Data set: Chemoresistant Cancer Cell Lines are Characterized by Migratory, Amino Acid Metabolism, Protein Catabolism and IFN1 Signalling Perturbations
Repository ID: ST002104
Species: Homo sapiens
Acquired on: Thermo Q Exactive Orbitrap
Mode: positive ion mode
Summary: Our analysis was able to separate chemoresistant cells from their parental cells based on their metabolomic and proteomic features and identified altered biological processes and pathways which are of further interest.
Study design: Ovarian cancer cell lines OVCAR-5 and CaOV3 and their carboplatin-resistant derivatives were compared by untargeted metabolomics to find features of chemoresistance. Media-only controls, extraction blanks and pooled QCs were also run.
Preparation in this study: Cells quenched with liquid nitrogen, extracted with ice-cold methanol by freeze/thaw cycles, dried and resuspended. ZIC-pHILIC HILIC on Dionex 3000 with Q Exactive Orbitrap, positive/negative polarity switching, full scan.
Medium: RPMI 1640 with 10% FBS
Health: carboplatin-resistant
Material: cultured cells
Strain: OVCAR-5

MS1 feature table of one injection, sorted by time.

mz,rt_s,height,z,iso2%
156.0770,642,8.1e5,-,-
138.1158,643,1.1e6,-,-
86.0987,643,7.1e5,-,-
786.5979,643,7.1e5,-,-
132.1435,644,2.7e6,-,-
118.1215,644,2.2e6,-,-
118.0723,644,2.1e6,-,-
237.0485,644,1.7e6,-,-
176.0659,644,1.3e6,-,-
258.1087,644,9.8e5,-,-
400.8983,644,7.4e5,-,-
193.0950,644,6.6e5,-,-
178.0862,644,5.5e5,-,-
263.1964,645,3.3e6,-,-
324.1104,645,2.6e6,-,-
455.2053,645,2.4e6,-,-
118.0537,645,1.9e6,-,-
456.2056,645,1.6e6,-,-
325.1124,645,1.0e6,-,-
285.1789,646,1.3e6,-,-
457.2048,646,1.1e6,-,-
535.1984,646,8.7e5,-,-
389.2033,646,6.8e5,-,-
114.0916,646,5.7e5,-,-
223.0326,647,3.0e6,-,-
119.0836,647,3.0e6,-,-
154.0839,647,2.3e6,-,-
358.2699,647,2.1e6,-,-
343.1540,647,2.0e6,-,-
309.9673,647,1.5e6,-,-
212.0599,647,1.4e6,-,-
235.1652,647,1.3e6,-,-
557.1801,647,1.0e6,-,-
297.0874,647,8.2e5,-,-
174.1238,648,2.6e6,-,-
190.0825,648,1.3e6,-,-
326.1088,648,1.1e6,-,-
132.1259,648,1.0e6,-,-
346.0924,648,1.0e6,-,-
559.1780,648,8.1e5,-,-
458.2030,648,7.1e5,-,-
117.4406,648,5.9e5,-,-
132.1407,649,2.9e6,-,-
132.0602,649,2.7e6,-,-
118.1189,649,2.4e6,-,-
118.0512,649,2.2e6,-,-
349.7664,649,1.5e6,-,-
322.8277,649,8.7e5,-,-
132.8729,649,8.6e5,-,-
144.9597,649,7.8e5,-,-
92.0583,649,7.1e5,-,-
115.0755,649,6.8e5,-,-
235.0504,650,2.7e6,-,-
311.9655,650,2.0e6,-,-
145.0015,650,1.2e6,-,-
324.8257,650,8.2e5,-,-
216.0804,650,5.7e5,-,-
157.0972,651,5.9e5,-,-
504.3281,651,1.2e6,-,-
227.1873,651,7.5e5,-,-
514.3122,652,1.1e6,-,-
171.1491,652,5.5e5,-,-
102.0663,653,1.3e6,-,-
405.8068,653,1.1e6,-,-
356.2795,653,5.5e5,-,-
697.5393,654,1.4e6,-,-
210.8990,654,1.2e6,-,-
145.0046,655,9.5e5,-,-
213.1234,655,7.1e5,-,-
445.1650,656,3.5e6,-,-
144.9632,656,1.5e6,-,-
146.9962,656,7.1e5,-,-
600.4044,656,7.0e5,-,-
203.1392,656,6.9e5,-,-
122.0690,656,6.8e5,-,-
191.1028,657,2.7e6,-,-
283.8179,657,2.6e6,-,-
212.8973,657,9.0e5,-,-
215.0355,657,8.9e5,-,-
131.9617,658,7.1e5,-,-
146.9683,659,1.4e6,-,-
112.0871,660,3.2e6,-,-
106.0499,660,1.3e6,-,-
145.0304,660,1.0e6,-,-
446.1682,660,7.0e5,-,-
100.1123,660,6.1e5,-,-
160.0968,660,6.0e5,-,-
112.0507,662,1.2e6,-,-
144.9581,662,1.1e6,-,-
146.9900,662,1.1e6,-,-
146.9999,662,7.8e5,-,-
375.2391,662,7.2e5,-,-
131.0705,662,6.5e5,-,-
139.0504,663,2.5e6,-,-
178.0864,663,1.2e6,-,-
150.0400,664,2.3e6,-,-
145.0019,664,1.8e6,-,-
150.0784,664,1.8e6,-,-
212.0679,664,1.1e6,-,-
146.9642,664,1.0e6,-,-
150.1118,664,7.9e5,-,-
147.0272,664,5.5e5,-,-
502.7112,665,2.5e6,-,-
343.9370,665,2.2e6,-,-
150.0828,665,1.5e6,-,-
285.8170,665,1.2e6,-,-
327.8466,665,1.2e6,-,-
500.7131,665,1.1e6,-,-
150.1066,665,1.0e6,-,-
423.1828,665,1.0e6,-,-
194.0225,665,1.0e6,-,-
216.0803,665,8.3e5,-,-
167.0915,665,8.0e5,-,-
104.9590,665,6.9e5,-,-
252.0480,665,6.3e5,-,-
194.1177,666,3.3e6,-,-
151.0574,666,2.1e6,-,-
417.7748,666,2.0e6,-,-
281.8199,666,2.0e6,-,-
102.0551,666,1.6e6,-,-
276.1957,666,1.2e6,-,-
188.1282,666,7.3e5,-,-
322.8672,666,6.5e5,-,-
171.1491,666,5.6e5,-,-
593.6413,666,5.4e5,-,-
138.0487,667,3.3e6,-,-
214.1000,667,2.4e6,-,-
193.1419,667,1.8e6,-,-
158.0680,667,1.4e6,-,-
414.7811,667,1.3e6,-,-
172.0404,667,9.3e5,-,-
245.1860,667,7.3e5,-,-
184.0721,667,5.9e5,-,-
341.9394,668,2.5e6,-,-
259.0203,668,2.0e6,-,-
504.7095,668,2.0e6,-,-
300.2045,668,9.2e5,-,-
155.0690,668,9.2e5,-,-
207.0018,668,6.2e5,-,-
238.9147,669,1.2e6,-,-
109.0635,669,7.9e5,-,-
600.4057,669,7.8e5,-,-
430.8721,669,6.8e5,-,-
150.0748,670,2.1e6,-,-
506.7081,670,1.4e6,-,-
144.9369,670,1.2e6,-,-
150.0112,670,1.2e6,-,-
175.1192,670,8.5e5,-,-
472.3763,670,8.4e5,-,-
205.0823,670,7.9e5,-,-
212.0135,670,7.3e5,-,-
432.8706,670,6.8e5,-,-
150.0683,671,1.9e6,-,-
212.0615,671,9.8e5,-,-
217.9939,671,6.9e5,-,-
591.6447,671,6.3e5,-,-
215.0943,671,1.2e6,-,-
261.0183,671,1.1e6,-,-
698.6615,671,8.0e5,-,-
88.0757,671,6.8e5,-,-
164.9815,672,1.1e6,-,-
367.1599,672,6.7e5,-,-
252.0480,672,5.7e5,-,-
170.1176,673,1.0e6,-,-
277.2295,673,6.8e5,-,-
151.0966,673,5.7e5,-,-
138.0550,674,2.7e6,-,-
144.9601,674,2.2e6,-,-
212.0567,674,1.3e6,-,-
227.1138,674,1.1e6,-,-
146.9580,674,1.0e6,-,-
172.1163,674,7.2e5,-,-
446.1678,674,6.5e5,-,-
257.0004,674,6.1e5,-,-
190.1076,674,5.9e5,-,-
144.9941,675,3.2e6,-,-
144.9918,675,2.5e6,-,-
157.0609,675,1.1e6,-,-
159.0915,675,7.4e5,-,-
378.1329,675,7.3e5,-,-
153.8595,675,5.6e5,-,-
315.1583,676,8.6e5,-,-
130.9666,677,3.0e6,-,-
429.2164,677,1.1e6,-,-
232.1906,677,6.3e5,-,-
256.0833,677,5.9e5,-,-
171.1198,677,5.6e5,-,-
95.0605,678,1.5e6,-,-
400.2440,678,9.8e5,-,-
416.7790,678,7.5e5,-,-
372.7513,678,7.0e5,-,-
249.1848,678,6.0e5,-,-
145.0296,679,1.1e6,-,-
187.1078,679,9.3e5,-,-
243.0531,679,7.2e5,-,-
212.1758,679,6.5e5,-,-
147.0269,679,6.1e5,-,-
145.0049,680,1.7e6,-,-
227.6771,680,1.5e6,-,-
144.9667,680,1.5e6,-,-
144.0810,680,7.0e5,-,-
216.1217,680,6.6e5,-,-
227.1874,680,6.5e5,-,-
422.2179,680,6.3e5,-,-
186.1126,680,5.9e5,-,-
195.1347,681,2.6e6,-,-
146.9926,681,1.4e6,-,-
600.4038,681,8.1e5,-,-
349.7664,681,7.2e5,-,-
375.2389,681,6.7e5,-,-
114.0914,681,6.1e5,-,-
151.8616,681,5.5e5,-,-
217.1237,682,2.5e6,-,-
328.8419,682,2.5e6,-,-
416.1848,682,1.9e6,-,-
203.1393,682,1.4e6,-,-
191.0551,682,1.3e6,-,-
308.0453,682,1.2e6,-,-
149.0233,682,1.0e6,-,-
118.0652,682,9.1e5,-,-
698.3272,682,7.7e5,-,-
244.8785,682,7.0e5,-,-
155.1117,682,6.0e5,-,-
227.0792,682,2.8e6,-,-
199.1012,682,1.0e6,-,-
366.0963,682,1.0e6,-,-
321.0768,682,8.5e5,-,-
128.0708,682,7.3e5,-,-
150.1125,682,6.3e5,-,-
194.0484,683,2.6e6,-,-
186.0763,683,1.1e6,-,-
416.1596,683,9.9e5,-,-
239.1390,683,5.9e5,-,-
240.1100,684,1.6e6,-,-
199.0636,684,1.2e6,-,-
212.1283,684,8.7e5,-,-
455.1676,684,6.9e5,-,-
231.1339,684,6.5e5,-,-
222.0973,685,3.1e6,-,-
257.1500,685,1.1e6,-,-
207.1033,685,5.8e5,-,-
323.8506,686,2.3e6,-,-
236.0727,686,1.8e6,-,-
380.1347,686,1.4e6,-,-
146.0601,686,8.6e5,-,-
315.0434,686,5.8e5,-,-
244.0791,687,3.3e6,-,-
172.1334,687,1.4e6,-,-
161.0921,687,8.1e5,-,-
90.0915,687,7.5e5,-,-
144.9624,689,2.5e6,-,-
212.1227,689,1.4e6,-,-
146.9599,689,1.2e6,-,-
168.0689,689,5.4e5,-,-
333.8113,690,8.5e5,-,-
331.7552,690,5.4e5,-,-
383.2173,691,9.5e5,-,-
134.0812,691,5.5e5,-,-
359.0692,694,5.9e5,-,-
225.1315,696,6.9e5,-,-
162.1126,697,9.9e5,-,-
212.1755,697,6.4e5,-,-
88.0757,697,6.3e5,-,-
256.1145,697,6.0e5,-,-
421.0537,697,5.6e5,-,-
212.1355,698,9.3e5,-,-
119.0163,699,2.5e6,-,-
145.0047,699,1.4e6,-,-
238.9911,699,7.2e5,-,-
460.1089,700,5.6e5,-,-
127.0503,701,1.5e6,-,-
136.0427,701,1.4e6,-,-
244.0926,701,8.8e5,-,-
279.1589,701,6.6e5,-,-
253.1089,702,1.0e6,-,-
269.1390,702,8.0e5,-,-
424.7417,702,6.1e5,-,-
275.0906,702,2.8e6,-,-
270.1353,702,2.6e6,-,-
249.0206,702,1.3e6,-,-
244.0655,702,1.0e6,-,-
274.0941,702,9.4e5,-,-
153.0407,702,5.8e5,-,-
212.1727,702,5.4e5,-,-
144.9626,703,2.5e6,-,-
145.0472,703,2.1e6,-,-
145.0007,703,1.6e6,-,-
146.9577,703,1.1e6,-,-
145.0285,703,1.0e6,-,-
212.1288,703,9.6e5,-,-
145.0078,703,9.3e5,-,-
146.9964,704,6.4e5,-,-
418.0449,705,5.8e5,-,-
372.0633,706,5.5e5,-,-
212.0616,707,1.2e6,-,-
305.2286,707,7.5e5,-,-
147.0042,708,7.6e5,-,-
169.0474,709,2.2e6,-,-
212.1351,709,1.3e6,-,-
204.0302,709,1.1e6,-,-
173.0421,709,1.1e6,-,-
331.2538,709,1.0e6,-,-
288.2032,709,8.6e5,-,-
268.0622,710,7.4e5,-,-
472.3767,710,6.4e5,-,-
191.0290,711,2.1e6,-,-
245.0770,711,7.9e5,-,-
170.0809,711,5.5e5,-,-
146.9577,712,7.8e5,-,-
337.0870,713,2.3e6,-,-
478.1467,713,1.1e6,-,-
701.4925,713,6.5e5,-,-
217.0684,714,9.4e5,-,-
101.0599,715,1.2e6,-,-
291.0319,715,6.9e5,-,-
315.1055,715,6.0e5,-,-
164.0919,716,2.1e6,-,-
402.1172,716,8.7e5,-,-
273.1080,716,5.4e5,-,-
212.1290,717,1.9e6,-,-
144.9596,717,1.6e6,-,-
212.0557,717,1.2e6,-,-
422.7440,717,7.3e5,-,-
132.9648,720,1.7e6,-,-
143.0816,720,1.3e6,-,-
88.0757,721,6.3e5,-,-
118.0705,721,1.5e6,-,-
212.0133,721,5.9e5,-,-
203.1393,722,1.8e6,-,-
118.0513,722,9.4e5,-,-
271.1434,722,8.4e5,-,-
212.0619,723,1.3e6,-,-
118.1025,724,2.4e6,-,-
145.0046,724,1.6e6,-,-
118.1189,724,1.2e6,-,-
118.0678,724,1.1e6,-,-
529.1492,724,6.0e5,-,-
118.0794,725,1.9e6,-,-
212.0678,725,1.2e6,-,-
257.0744,725,1.0e6,-,-
123.0968,725,9.6e5,-,-
344.2545,725,7.8e5,-,-
156.0769,725,7.4e5,-,-
443.1364,725,7.1e5,-,-
123.1032,725,5.5e5,-,-
156.1021,726,1.7e6,-,-
245.1497,726,7.5e5,-,-
279.1010,726,7.2e5,-,-
144.9632,727,1.8e6,-,-
159.1129,727,1.4e6,-,-
147.0027,727,1.1e6,-,-
241.1545,727,9.7e5,-,-
207.0192,727,9.1e5,-,-
145.0015,728,2.5e6,-,-
119.0834,728,1.6e6,-,-
600.4039,728,6.7e5,-,-
370.0126,728,6.2e5,-,-
221.0347,729,1.9e6,-,-
118.0977,729,1.8e6,-,-
115.0503,729,1.4e6,-,-
146.9898,729,9.5e5,-,-
413.2885,729,7.5e5,-,-
296.0791,729,6.9e5,-,-
250.1399,729,5.3e5,-,-
133.0608,730,3.5e6,-,-
118.0778,730,2.4e6,-,-
212.0741,730,2.1e6,-,-
212.0786,730,2.0e6,-,-
212.1225,730,1.3e6,-,-
146.9996,731,1.2e6,-,-
335.1878,731,7.7e5,-,-
225.1317,731,7.2e5,-,-
322.8275,731,5.8e5,-,-
201.5758,731,2.5e6,-,-
162.9845,731,1.7e6,-,-
172.1334,731,1.7e6,-,-
144.9380,731,8.7e5,-,-
186.1241,731,7.3e5,-,-
144.9667,733,1.7e6,-,-
124.0873,733,6.5e5,-,-
171.0960,734,1.0e6,-,-
145.0265,734,8.5e5,-,-
182.0926,735,1.4e6,-,-
160.0969,735,9.2e5,-,-
171.1493,735,6.4e5,-,-
322.8671,735,6.2e5,-,-
445.1649,736,2.0e6,-,-
256.0813,736,7.7e5,-,-
324.8257,736,7.4e5,-,-
144.9978,737,1.8e6,-,-
195.1222,737,8.2e5,-,-
116.7048,737,6.9e5,-,-
324.8656,738,7.1e5,-,-
144.1020,739,1.0e6,-,-
160.0346,741,1.4e6,-,-
103.9588,741,8.3e5,-,-
309.9497,742,3.1e6,-,-
157.0974,742,2.6e6,-,-
115.4417,742,2.5e6,-,-
116.7060,742,2.4e6,-,-
